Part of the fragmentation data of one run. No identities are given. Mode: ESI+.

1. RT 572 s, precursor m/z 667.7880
175.137 29 / 217.101 29 / 233.172 36 / 267.852 32 / 273.187 30 / 389.249 29 / 496.332 32 / 649.134 31 / 665.398 33 / 665.444 42 / 665.473 49 / 665.527 56 / 665.574 39 / 667.788 1000

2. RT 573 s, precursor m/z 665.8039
99.079 184 / 146.117 213 / 171.100 179 / 207.143 208 / 284.815 232 / 381.264 169 / 418.263 184 / 495.271 188 / 621.136 208 / 622.484 179 / 662.469 203 / 663.455 1000 / 663.924 179 / 665.804 198

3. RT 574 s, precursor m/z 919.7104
103.077 56 / 575.359 49 / 647.385 62 / 753.414 49 / 831.543 75 / 839.063 92 / 847.489 50 / 915.648 90 / 915.704 49 / 916.343 50 / 916.622 66 / 917.130 47 / 917.684 182 / 919.700 1000

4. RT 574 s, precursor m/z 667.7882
81.068 36 / 232.800 29 / 267.182 44 / 291.721 33 / 302.714 37 / 325.218 49 / 333.877 29 / 344.908 39 / 387.076 29 / 659.598 34 / 660.205 29 / 665.445 63 / 665.514 34 / 667.788 1000

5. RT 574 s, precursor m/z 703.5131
98.068 141 / 145.104 122 / 172.111 122 / 291.210 125 / 309.279 157 / 415.191 122 / 454.314 133 / 592.432 129 / 622.471 196 / 700.621 122 / 701.034 263 / 701.505 153 / 701.570 125 / 703.508 1000

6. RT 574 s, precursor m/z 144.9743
103.951 21 / 114.957 27 / 115.963 23 / 117.979 34 / 119.958 27 / 121.879 45 / 121.965 1000 / 122.007 50 / 123.965 57 / 131.934 35 / 131.962 520 / 132.966 26

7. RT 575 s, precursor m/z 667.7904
81.070 30 / 273.185 49 / 282.291 35 / 305.879 42 / 309.153 31 / 458.298 36 / 467.345 40 / 510.318 31 / 641.929 30 / 660.457 40 / 665.348 33 / 665.451 61 / 665.499 39 / 667.789 1000

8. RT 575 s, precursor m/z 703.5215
83.087 67 / 117.083 71 / 186.961 64 / 243.216 73 / 309.275 84 / 375.233 67 / 468.284 60 / 515.051 64 / 622.966 73 / 623.944 71 / 644.763 78 / 701.507 173 / 701.972 140 / 703.515 1000

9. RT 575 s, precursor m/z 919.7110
185.077 39 / 203.052 46 / 566.968 38 / 568.271 38 / 677.976 52 / 738.945 47 / 789.979 62 / 838.548 62 / 851.572 38 / 916.672 46 / 917.503 43 / 917.639 47 / 917.697 130 / 919.705 1000

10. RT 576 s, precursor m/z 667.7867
87.044 28 / 125.133 29 / 156.094 33 / 249.070 33 / 285.867 39 / 447.311 38 / 515.754 29 / 554.373 47 / 583.395 31 / 613.412 32 / 639.940 39 / 665.474 32 / 665.779 29 / 667.787 1000

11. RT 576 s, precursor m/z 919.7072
175.135 48 / 387.346 39 / 475.287 53 / 525.267 47 / 570.389 41 / 738.459 58 / 772.527 41 / 851.047 45 / 852.469 48 / 884.117 47 / 915.695 39 / 917.583 66 / 917.694 86 / 919.704 1000

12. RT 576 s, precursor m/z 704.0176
117.090 89 / 175.129 148 / 224.071 89 / 298.176 104 / 439.223 92 / 622.482 127 / 622.962 110 / 625.411 89 / 700.973 110 / 701.472 124 / 701.550 234 / 702.398 169 / 702.470 373 / 704.019 1000

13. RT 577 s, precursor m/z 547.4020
113.132 229 / 192.977 82 / 193.014 405 / 207.067 89 / 267.120 112 / 305.138 1000 / 306.145 218 / 323.151 199 / 543.889 80 / 544.396 159 / 544.439 84 / 545.317 110 / 545.360 141 / 545.398 178

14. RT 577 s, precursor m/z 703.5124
81.035 50 / 97.102 67 / 133.086 57 / 246.106 61 / 365.158 59 / 387.928 57 / 476.237 81 / 684.220 61 / 685.408 54 / 700.526 87 / 701.029 69 / 701.487 152 / 701.530 152 / 703.515 1000

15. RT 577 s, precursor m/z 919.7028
178.989 64 / 305.255 64 / 473.994 68 / 529.339 72 / 532.356 64 / 915.651 64 / 916.094 66 / 916.611 118 / 917.079 66 / 917.609 99 / 917.694 159 / 918.077 124 / 918.125 99 / 919.704 1000

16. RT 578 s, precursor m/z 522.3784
177.001 82 / 181.155 79 / 185.990 79 / 190.906 175 / 219.061 99 / 313.238 79 / 351.225 106 / 354.988 82 / 361.167 79 / 381.175 79 / 479.175 82 / 508.990 110 / 519.354 140 / 522.377 1000

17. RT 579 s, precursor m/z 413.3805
81.068 91 / 83.088 91 / 97.066 227 / 158.965 75 / 187.044 91 / 211.091 123 / 215.180 81 / 259.239 101 / 286.907 78 / 377.237 97 / 396.444 81 / 411.207 81 / 411.433 78 / 413.379 1000

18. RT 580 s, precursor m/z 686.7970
123.030 104 / 181.787 143 / 197.113 129 / 259.038 151 / 325.220 104 / 333.287 111 / 461.258 143 / 570.396 111 / 616.424 118 / 683.484 552 / 683.984 451 / 684.499 549 / 684.948 118 / 686.797 1000

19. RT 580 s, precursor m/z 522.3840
80.948 57 / 117.966 82 / 147.114 65 / 149.129 67 / 193.051 69 / 208.912 69 / 221.118 57 / 295.112 57 / 379.177 82 / 481.261 69 / 506.537 69 / 519.344 124 / 519.462 57 / 522.382 1000

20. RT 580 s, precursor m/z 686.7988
175.129 110 / 213.154 134 / 313.211 104 / 363.912 96 / 411.372 96 / 525.359 112 / 677.115 96 / 683.480 425 / 683.547 153 / 683.946 93 / 683.983 134 / 684.497 238 / 684.961 148 / 686.793 1000

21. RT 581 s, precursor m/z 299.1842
108.064 64 / 111.086 87 / 123.007 96 / 133.103 132 / 147.081 58 / 147.120 113 / 158.097 96 / 169.158 74 / 184.054 116 / 213.082 87 / 268.181 68 / 283.188 138 / 297.215 77 / 299.181 1000

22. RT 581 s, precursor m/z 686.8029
209.087 77 / 247.157 77 / 295.246 94 / 305.873 128 / 387.238 121 / 404.253 128 / 561.361 99 / 609.375 89 / 612.866 82 / 683.481 444 / 683.994 172 / 684.481 227 / 684.994 157 / 686.804 1000

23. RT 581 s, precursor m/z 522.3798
184.890 73 / 209.013 68 / 240.238 65 / 307.159 70 / 354.990 96 / 389.220 115 / 394.171 79 / 407.207 87 / 450.289 70 / 498.855 90 / 507.525 82 / 511.887 73 / 519.339 96 / 522.383 1000

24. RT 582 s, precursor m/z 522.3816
113.129 58 / 153.054 91 / 163.074 60 / 190.898 174 / 191.901 56 / 217.104 56 / 226.222 98 / 327.195 60 / 413.175 70 / 481.284 70 / 506.169 74 / 519.349 102 / 520.511 133 / 522.382 1000

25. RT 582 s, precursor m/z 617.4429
229.921 324 / 245.934 288 / 247.932 274 / 267.942 381 / 290.925 364 / 329.957 269 / 331.952 508 / 393.969 408 / 413.977 420 / 455.988 276 / 475.996 288 / 477.986 461 / 540.006 1000 / 558.015 599

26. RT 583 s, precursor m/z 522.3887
137.056 57 / 169.085 81 / 185.041 78 / 190.898 131 / 252.255 97 / 266.867 59 / 305.146 95 / 369.181 55 / 507.540 95 / 519.349 138 / 520.331 69 / 520.473 67 / 520.507 161 / 522.381 1000

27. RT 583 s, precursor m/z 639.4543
85.099 201 / 183.212 111 / 197.226 99 / 244.169 96 / 290.274 105 / 312.315 93 / 473.348 102 / 532.797 108 / 621.424 176 / 636.859 99 / 637.397 111 / 637.454 161 / 637.561 96 / 639.459 1000

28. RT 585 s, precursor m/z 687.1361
117.092 73 / 467.318 35 / 622.484 34 / 680.148 42 / 683.479 69 / 683.541 42 / 683.980 37 / 684.466 60 / 684.559 94 / 684.981 52 / 685.447 118 / 685.489 70 / 685.548 34 / 687.137 1000

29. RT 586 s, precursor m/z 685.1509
117.075 187 / 196.130 182 / 249.152 182 / 273.186 230 / 305.872 208 / 466.845 198 / 644.974 219 / 662.431 208 / 679.453 305 / 680.148 187 / 682.467 529 / 682.516 300 / 683.481 1000 / 683.550 257

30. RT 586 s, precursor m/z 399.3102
161.047 41 / 174.023 48 / 184.965 38 / 190.903 48 / 197.080 46 / 224.096 46 / 245.079 43 / 267.122 62 / 285.050 41 / 379.318 51 / 396.000 43 / 397.192 137 / 397.296 46 / 399.308 1000

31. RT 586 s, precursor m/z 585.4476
89.061 42 / 175.144 46 / 229.121 48 / 285.270 58 / 321.166 46 / 519.341 48 / 547.268 55 / 558.010 119 / 563.220 48 / 563.523 46 / 583.287 89 / 583.380 64 / 583.415 48 / 585.449 1000

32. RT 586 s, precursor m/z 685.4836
117.087 459 / 267.189 284 / 267.852 321 / 360.747 349 / 429.283 349 / 467.279 293 / 468.977 293 / 663.551 284 / 679.472 330 / 682.134 523 / 682.533 404 / 683.490 1000 / 683.543 596 / 683.981 872

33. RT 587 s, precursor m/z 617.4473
229.919 271 / 269.939 224 / 274.931 264 / 287.949 219 / 329.956 241 / 331.953 346 / 393.966 264 / 413.976 357 / 455.989 257 / 475.992 363 / 477.989 351 / 540.008 1000 / 558.009 308 / 617.446 331

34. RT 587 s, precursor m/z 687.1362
175.133 45 / 217.107 25 / 247.832 51 / 305.870 26 / 389.244 25 / 622.468 45 / 662.480 27 / 683.471 43 / 683.982 58 / 684.475 48 / 684.955 34 / 685.150 47 / 685.466 54 / 687.135 1000

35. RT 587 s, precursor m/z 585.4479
173.067 39 / 207.144 43 / 247.957 36 / 267.152 40 / 284.022 38 / 327.162 42 / 371.962 36 / 421.306 36 / 475.997 57 / 526.273 38 / 529.394 94 / 582.502 34 / 583.245 36 / 585.448 1000

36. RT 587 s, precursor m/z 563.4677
153.055 191 / 163.037 115 / 175.074 137 / 191.107 227 / 209.116 1000 / 210.116 202 / 237.114 836 / 238.114 221 / 293.177 265 / 294.175 145 / 507.403 410 / 508.414 139 / 561.386 126 / 561.409 142

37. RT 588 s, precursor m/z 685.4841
119.943 178 / 233.174 222 / 267.848 178 / 332.272 178 / 505.335 267 / 612.388 189 / 622.968 411 / 634.466 178 / 678.436 189 / 681.227 228 / 681.800 206 / 683.445 294 / 683.493 533 / 683.981 1000

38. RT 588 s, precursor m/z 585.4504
80.942 45 / 165.124 23 / 190.894 24 / 254.916 20 / 481.254 23 / 558.011 50 / 566.333 26 / 571.433 21 / 582.284 23 / 583.276 33 / 583.364 26 / 583.392 43 / 583.457 22 / 585.450 1000

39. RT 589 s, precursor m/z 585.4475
132.987 74 / 195.056 71 / 208.096 68 / 223.103 82 / 237.110 71 / 274.036 74 / 281.142 82 / 331.956 93 / 403.000 68 / 414.976 93 / 418.077 82 / 419.043 76 / 475.995 117 / 585.451 1000

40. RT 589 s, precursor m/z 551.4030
151.039 86 / 177.088 93 / 268.109 96 / 280.262 83 / 298.351 113 / 325.265 93 / 410.334 83 / 506.285 100 / 533.494 113 / 539.262 83 / 549.036 110 / 549.290 93 / 549.468 156 / 551.399 1000

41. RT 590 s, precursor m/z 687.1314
175.135 40 / 233.180 35 / 248.167 43 / 273.188 32 / 447.294 33 / 496.871 31 / 622.458 33 / 683.488 82 / 683.978 56 / 684.480 73 / 685.149 37 / 685.457 88 / 685.564 33 / 687.136 1000

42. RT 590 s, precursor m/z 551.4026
117.090 68 / 119.090 47 / 211.083 58 / 253.095 62 / 299.217 53 / 365.194 49 / 383.962 53 / 392.390 51 / 404.197 54 / 493.979 53 / 534.416 60 / 545.877 56 / 548.565 58 / 551.402 1000

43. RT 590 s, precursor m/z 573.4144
80.948 100 / 123.043 70 / 135.081 73 / 140.070 70 / 162.902 78 / 179.105 73 / 237.080 67 / 253.109 94 / 285.903 124 / 349.177 124 / 571.187 73 / 571.396 100 / 571.418 132 / 573.421 1000

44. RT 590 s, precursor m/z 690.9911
81.033 63 / 255.137 68 / 267.128 116 / 485.166 65 / 622.480 133 / 686.783 78 / 687.145 456 / 687.473 1000 / 687.803 777 / 688.004 70 / 688.159 97 / 688.473 108 / 688.793 63 / 690.988 299

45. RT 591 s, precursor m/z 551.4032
80.945 29 / 117.093 41 / 126.064 36 / 158.962 34 / 181.114 26 / 251.107 29 / 303.871 32 / 321.998 25 / 337.214 26 / 515.830 35 / 525.903 43 / 548.348 43 / 549.324 28 / 551.405 1000

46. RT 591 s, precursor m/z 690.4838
185.109 80 / 190.903 89 / 644.530 60 / 682.859 57 / 686.801 929 / 686.979 71 / 687.135 1000 / 687.474 932 / 687.795 317 / 687.990 81 / 688.148 236 / 688.480 238 / 688.720 56 / 690.491 542

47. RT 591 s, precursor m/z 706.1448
229.156 67 / 379.245 63 / 622.465 127 / 622.978 112 / 679.903 63 / 681.787 67 / 686.806 107 / 702.496 69 / 702.988 132 / 703.516 1000 / 703.593 105 / 704.015 991 / 704.522 471 / 706.141 268

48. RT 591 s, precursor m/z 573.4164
173.088 111 / 203.979 78 / 211.065 94 / 251.024 88 / 263.122 101 / 272.153 85 / 531.008 104 / 539.334 117 / 570.567 94 / 570.730 163 / 571.305 169 / 571.389 134 / 571.413 160 / 573.417 1000

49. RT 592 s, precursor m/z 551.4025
135.116 19 / 251.130 17 / 270.220 20 / 298.348 19 / 301.180 19 / 373.167 30 / 399.948 19 / 507.976 19 / 536.992 21 / 547.115 21 / 547.749 21 / 549.348 51 / 549.413 36 / 551.403 1000

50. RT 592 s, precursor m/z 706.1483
107.084 79 / 117.090 77 / 185.111 93 / 215.140 79 / 622.471 108 / 622.966 199 / 702.482 108 / 702.993 237 / 703.349 84 / 703.516 792 / 704.016 1000 / 704.143 103 / 704.517 605 / 706.149 495

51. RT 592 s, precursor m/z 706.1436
227.038 72 / 371.094 72 / 622.468 381 / 622.971 209 / 687.141 72 / 702.531 100 / 702.999 74 / 703.510 1000 / 703.579 84 / 704.014 922 / 704.152 74 / 704.456 80 / 704.511 410 / 706.147 508

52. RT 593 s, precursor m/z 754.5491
87.043 114 / 227.231 102 / 289.284 85 / 433.795 90 / 588.479 100 / 701.491 85 / 719.074 102 / 751.505 122 / 751.580 139 / 752.010 100 / 752.117 83 / 752.499 161 / 753.029 114 / 754.552 1000

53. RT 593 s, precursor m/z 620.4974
245.936 302 / 247.931 261 / 267.940 244 / 287.949 281 / 290.927 291 / 331.951 520 / 351.960 240 / 393.969 427 / 413.973 291 / 455.992 270 / 475.993 387 / 477.988 477 / 540.006 1000 / 558.017 381

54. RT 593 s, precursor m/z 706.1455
217.100 59 / 237.115 71 / 622.475 94 / 622.959 102 / 623.992 92 / 702.469 94 / 703.021 146 / 703.439 90 / 703.514 1000 / 704.014 361 / 704.058 112 / 704.465 85 / 704.517 481 / 706.144 475

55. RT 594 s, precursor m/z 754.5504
115.073 81 / 149.108 76 / 162.053 89 / 622.482 128 / 622.982 136 / 696.503 87 / 751.009 174 / 751.095 83 / 751.541 76 / 751.728 89 / 752.057 179 / 752.540 186 / 753.027 132 / 754.550 1000

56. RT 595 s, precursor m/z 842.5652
301.143 61 / 309.280 96 / 393.234 76 / 466.357 69 / 702.387 63 / 735.504 63 / 839.052 67 / 839.081 104 / 839.572 677 / 840.059 557 / 840.573 661 / 840.715 80 / 840.914 130 / 842.568 1000

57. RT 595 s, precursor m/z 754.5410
195.152 59 / 275.030 57 / 295.206 57 / 360.739 57 / 482.402 57 / 484.339 84 / 622.994 70 / 696.835 57 / 697.136 82 / 706.152 62 / 747.802 60 / 750.611 60 / 752.523 70 / 754.552 1000

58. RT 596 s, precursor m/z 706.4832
117.090 41 / 262.199 31 / 306.206 50 / 447.287 45 / 563.379 32 / 622.462 95 / 622.970 70 / 703.516 153 / 704.009 294 / 704.416 34 / 704.512 86 / 704.823 56 / 704.951 39 / 706.482 1000

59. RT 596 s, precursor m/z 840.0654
183.117 131 / 309.274 359 / 339.092 131 / 754.545 159 / 782.541 159 / 825.283 131 / 835.833 180 / 836.028 167 / 837.162 126 / 837.653 184 / 837.895 126 / 838.061 233 / 838.525 175 / 840.062 1000

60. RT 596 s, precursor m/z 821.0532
81.030 105 / 256.153 91 / 309.284 150 / 313.214 89 / 734.515 105 / 782.536 177 / 794.039 91 / 797.034 91 / 797.559 89 / 817.545 1000 / 818.049 895 / 818.547 258 / 819.056 446 / 821.050 607

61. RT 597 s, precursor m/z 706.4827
81.032 46 / 175.134 70 / 215.149 48 / 267.177 111 / 622.470 73 / 623.478 58 / 623.977 76 / 703.010 57 / 703.509 233 / 703.838 45 / 704.012 199 / 704.135 54 / 704.512 77 / 706.481 1000

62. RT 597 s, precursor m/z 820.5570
283.263 78 / 309.278 58 / 551.733 56 / 666.421 71 / 672.794 58 / 737.303 63 / 738.504 76 / 782.281 99 / 816.545 76 / 817.547 689 / 818.052 479 / 818.549 361 / 819.052 66 / 820.552 1000

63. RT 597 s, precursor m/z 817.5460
283.272 183 / 284.275 144 / 309.277 104 / 739.014 98 / 747.459 98 / 813.552 178 / 813.877 106 / 814.543 146 / 814.633 98 / 815.529 144 / 815.580 162 / 815.633 106 / 815.808 160 / 817.546 1000

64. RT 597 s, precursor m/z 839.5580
160.966 115 / 222.160 111 / 235.095 132 / 351.238 135 / 755.556 163 / 759.505 139 / 774.529 135 / 784.527 111 / 835.565 149 / 836.675 149 / 837.073 260 / 837.485 118 / 837.569 198 / 839.557 1000

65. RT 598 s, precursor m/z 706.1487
115.076 36 / 175.135 32 / 185.122 50 / 325.219 42 / 563.371 33 / 622.989 55 / 702.476 53 / 702.514 37 / 702.996 41 / 703.308 45 / 703.506 242 / 704.013 122 / 704.507 140 / 706.148 1000

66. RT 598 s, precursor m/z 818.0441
117.092 124 / 267.174 111 / 283.265 152 / 309.280 243 / 310.279 98 / 487.323 111 / 525.347 145 / 792.543 90 / 814.618 127 / 815.050 90 / 815.547 284 / 816.046 101 / 816.314 96 / 818.046 1000

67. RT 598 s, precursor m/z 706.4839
244.170 59 / 247.829 50 / 622.479 44 / 622.971 59 / 623.471 53 / 703.488 187 / 703.534 91 / 703.980 91 / 704.016 134 / 704.449 50 / 704.501 117 / 704.829 64 / 704.981 85 / 706.482 1000

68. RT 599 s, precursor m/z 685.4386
117.091 89 / 173.067 101 / 341.154 76 / 457.205 89 / 481.305 81 / 649.955 105 / 679.499 78 / 682.463 123 / 682.716 76 / 682.782 132 / 682.979 87 / 683.470 141 / 683.637 78 / 685.435 1000

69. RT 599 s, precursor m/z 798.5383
133.084 53 / 190.903 45 / 283.260 65 / 309.277 82 / 647.444 48 / 738.992 45 / 795.537 1000 / 795.648 58 / 796.033 800 / 796.307 47 / 796.539 601 / 796.780 91 / 796.836 86 / 798.549 598

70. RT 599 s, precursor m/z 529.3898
85.068 67 / 117.092 69 / 119.001 89 / 190.905 133 / 208.911 64 / 217.098 74 / 224.118 59 / 227.152 74 / 285.121 67 / 353.190 67 / 462.154 91 / 527.239 59 / 527.388 156 / 529.387 1000

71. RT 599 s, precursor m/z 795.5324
99.082 55 / 309.280 88 / 633.482 53 / 676.890 65 / 738.062 90 / 761.004 67 / 775.122 59 / 783.930 78 / 792.057 76 / 792.527 60 / 793.039 97 / 793.531 98 / 793.581 107 / 795.531 1000

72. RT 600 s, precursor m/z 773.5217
117.092 56 / 195.804 63 / 283.264 74 / 309.274 59 / 711.390 63 / 769.570 68 / 769.614 64 / 769.938 59 / 770.182 88 / 770.521 166 / 771.042 63 / 771.164 58 / 771.525 120 / 773.521 1000

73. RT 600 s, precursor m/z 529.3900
97.071 62 / 174.970 64 / 175.091 66 / 190.901 145 / 191.905 49 / 323.172 53 / 361.163 58 / 482.966 68 / 526.286 100 / 527.203 90 / 527.284 111 / 527.396 92 / 527.443 62 / 529.391 1000

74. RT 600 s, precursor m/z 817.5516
247.829 71 / 309.278 178 / 435.292 75 / 438.800 75 / 685.424 80 / 713.047 96 / 738.504 128 / 738.993 90 / 814.451 90 / 814.554 92 / 814.634 92 / 815.065 130 / 815.543 109 / 817.546 1000

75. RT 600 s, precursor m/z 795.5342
175.101 83 / 283.262 65 / 309.282 157 / 344.226 61 / 738.985 63 / 745.509 67 / 751.495 65 / 761.004 106 / 791.549 94 / 792.554 63 / 793.034 79 / 793.552 165 / 793.613 81 / 795.534 1000

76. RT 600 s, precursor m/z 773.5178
157.102 61 / 283.258 68 / 309.278 187 / 325.216 54 / 397.379 55 / 739.027 62 / 769.528 57 / 769.857 84 / 770.010 54 / 770.093 52 / 770.633 61 / 771.035 62 / 771.550 75 / 773.523 1000

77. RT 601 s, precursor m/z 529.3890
80.949 62 / 87.054 65 / 123.042 60 / 135.092 60 / 190.901 70 / 318.877 48 / 328.148 65 / 407.207 60 / 445.236 48 / 468.299 67 / 486.510 48 / 487.353 53 / 527.394 141 / 529.390 1000

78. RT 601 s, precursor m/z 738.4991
133.080 65 / 217.104 69 / 309.283 71 / 444.791 57 / 623.490 125 / 675.459 79 / 707.988 86 / 734.539 84 / 735.004 79 / 735.358 59 / 735.497 111 / 736.489 115 / 736.544 113 / 738.501 1000

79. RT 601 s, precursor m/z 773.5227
137.100 62 / 289.143 69 / 309.270 52 / 487.310 52 / 740.443 57 / 769.745 52 / 769.848 86 / 769.948 60 / 770.190 91 / 770.529 97 / 770.899 74 / 771.547 156 / 771.945 69 / 773.518 1000

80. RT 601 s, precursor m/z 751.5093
87.053 122 / 183.211 67 / 195.144 67 / 251.025 47 / 283.262 58 / 691.933 67 / 716.470 113 / 747.588 51 / 747.828 67 / 747.988 127 / 749.024 113 / 749.491 185 / 749.837 138 / 751.508 1000

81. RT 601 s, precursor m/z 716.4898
157.078 62 / 247.826 73 / 309.274 96 / 350.211 66 / 461.281 64 / 489.833 78 / 546.981 66 / 629.347 71 / 713.443 64 / 713.516 73 / 714.507 89 / 714.574 94 / 714.814 84 / 716.491 1000

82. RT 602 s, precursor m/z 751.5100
87.056 101 / 88.075 66 / 283.264 145 / 309.280 190 / 343.215 64 / 678.225 64 / 685.438 64 / 714.445 66 / 747.557 71 / 748.465 77 / 748.539 64 / 749.508 156 / 749.547 119 / 751.509 1000

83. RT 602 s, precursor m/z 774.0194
110.071 97 / 270.220 77 / 309.273 97 / 439.300 69 / 493.319 79 / 495.265 116 / 574.538 82 / 603.314 73 / 743.527 67 / 750.056 84 / 770.543 150 / 771.037 94 / 771.537 79 / 774.022 1000

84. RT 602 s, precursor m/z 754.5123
90.093 52 / 220.954 50 / 355.438 41 / 662.446 39 / 663.460 80 / 686.432 87 / 691.906 46 / 707.506 41 / 751.032 76 / 751.508 718 / 751.862 51 / 752.010 1000 / 752.515 403 / 753.011 177

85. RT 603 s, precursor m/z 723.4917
327.080 38 / 383.133 34 / 439.203 90 / 495.268 129 / 496.276 36 / 551.329 146 / 552.333 32 / 607.388 102 / 608.396 38 / 663.456 247 / 664.453 128 / 685.435 1000 / 686.438 254 / 687.440 48

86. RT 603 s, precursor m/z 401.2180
222.020 82 / 249.075 73 / 264.099 73 / 271.126 60 / 278.081 170 / 352.677 658 / 353.674 276 / 354.176 115 / 354.677 115 / 355.181 66 / 360.181 106 / 380.708 68 / 389.703 73 / 399.309 1000

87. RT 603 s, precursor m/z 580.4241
198.994 30 / 268.264 30 / 282.284 106 / 283.273 43 / 325.321 58 / 327.071 31 / 343.326 46 / 498.658 35 / 557.832 32 / 564.551 33 / 577.395 44 / 578.475 37 / 578.650 32 / 580.420 1000

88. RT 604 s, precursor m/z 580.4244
180.104 22 / 190.904 22 / 211.098 20 / 254.251 28 / 282.278 113 / 283.277 37 / 325.296 28 / 325.324 41 / 343.334 38 / 370.358 19 / 559.883 25 / 564.558 25 / 569.434 21 / 580.423 1000

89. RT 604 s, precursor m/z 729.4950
685.436 1000 / 686.440 542 / 687.435 132 / 725.831 42 / 726.160 24 / 727.502 23 / 729.494 101

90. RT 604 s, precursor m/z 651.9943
115.073 47 / 142.155 51 / 197.223 82 / 309.200 46 / 311.296 46 / 317.181 46 / 377.171 46 / 474.004 70 / 591.050 59 / 622.469 131 / 648.957 53 / 649.414 106 / 650.445 176 / 651.996 1000

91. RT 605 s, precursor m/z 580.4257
118.094 14 / 282.280 102 / 283.288 17 / 325.321 23 / 326.312 30 / 343.330 29 / 414.099 14 / 563.560 32 / 564.523 18 / 577.383 18 / 577.484 26 / 578.376 16 / 578.433 15 / 580.424 1000
